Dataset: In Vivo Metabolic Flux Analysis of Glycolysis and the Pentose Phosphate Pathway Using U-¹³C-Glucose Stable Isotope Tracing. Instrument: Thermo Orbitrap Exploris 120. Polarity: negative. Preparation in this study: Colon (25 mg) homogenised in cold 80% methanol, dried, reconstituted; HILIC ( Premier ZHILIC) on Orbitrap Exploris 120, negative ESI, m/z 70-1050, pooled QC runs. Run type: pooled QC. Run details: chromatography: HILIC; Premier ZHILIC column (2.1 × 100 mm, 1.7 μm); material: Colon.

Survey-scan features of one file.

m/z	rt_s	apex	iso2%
298.070	223	2.9e4	-
173.009	223	2.2e5	-
283.068	223	8.4e4	-
160.062	223	5.3e4	-
239.077	223	4.1e4	-
262.093	223	3.8e4	-
289.140	223	3.5e4	-
154.062	223	3.2e4	-
201.113	223	3.0e4	-
220.119	224	9.6e4	-
199.001	224	9.3e4	7
183.027	224	7.9e4	-
175.025	224	4.8e4	-
178.072	224	3.8e4	-
157.098	224	2.8e4	-
182.057	225	7.8e4	-
174.992	225	2.8e4	-
341.109	225	2.7e4	-
212.054	226	9.6e4	-
215.029	226	7.6e4	-
198.992	226	4.4e4	-
231.003	226	4.1e4	-
278.929	226	4.1e4	-
211.134	226	4.0e4	-
228.028	226	4.0e4	-
166.984	226	2.7e4	-
290.945	226	4.5e4	-
258.071	226	2.6e4	-
194.906	227	2.9e5	-
166.013	227	2.1e5	-
226.996	227	1.5e5	36
224.959	227	1.3e5	-
243.018	227	9.8e4	-
264.034	227	8.7e4	-
221.984	227	6.8e4	-
195.906	227	3.9e4	-
277.048	227	3.7e4	-
338.989	227	3.6e4	-
326.053	227	1.3e5	-
206.010	227	9.7e4	-
314.018	227	8.5e4	-
329.991	227	4.2e4	-
197.940	227	3.7e4	-
160.098	227	3.4e4	-
245.013	228	1.4e5	-
197.155	228	8.7e4	-
272.883	228	7.3e4	-
281.997	228	4.3e4	-
301.129	228	3.4e4	-
338.109	228	2.8e4	-
202.079	228	2.0e5	-
203.087	228	1.7e5	-
347.084	228	1.1e5	-
163.025	228	1.0e5	-
367.105	228	4.9e4	-
261.979	229	1.5e5	-
165.005	229	1.5e5	27
243.932	229	9.4e4	-
264.952	229	9.3e4	-
249.936	229	9.2e4	-
201.071	229	8.7e4	-
198.970	229	7.4e4	-
181.967	229	4.8e4	-
246.942	229	4.5e4	-
283.030	229	4.3e4	-
222.957	229	2.9e4	-
199.978	229	2.8e4	-
333.048	229	2.8e4	-
268.094	229	1.1e5	-
154.944	229	1.0e5	-
179.047	229	7.4e4	-
179.048	229	6.7e4	-
245.940	229	3.4e4	-
273.942	229	3.3e4	-
198.934	229	2.9e4	-
210.158	229	2.8e4	-
161.022	230	9.8e4	-
160.038	230	9.0e4	-
286.060	230	2.8e4	-
157.039	230	2.7e4	-
223.933	230	1.6e5	-
226.039	230	7.2e4	-
298.024	230	4.7e4	-
150.023	231	4.1e4	-
206.922	231	3.5e4	-
230.987	231	3.0e4	-
229.987	231	2.9e5	-
163.061	231	7.0e4	-
165.041	231	6.6e4	-
355.002	231	3.4e4	-
171.066	231	3.2e4	-
222.992	231	2.9e4	-
209.155	232	1.9e5	-
185.013	232	1.6e5	-
211.039	232	1.5e5	-
189.088	232	8.9e4	-
306.076	232	6.9e4	-
265.148	232	4.3e4	-
238.051	232	3.6e4	-
268.013	232	3.2e4	-
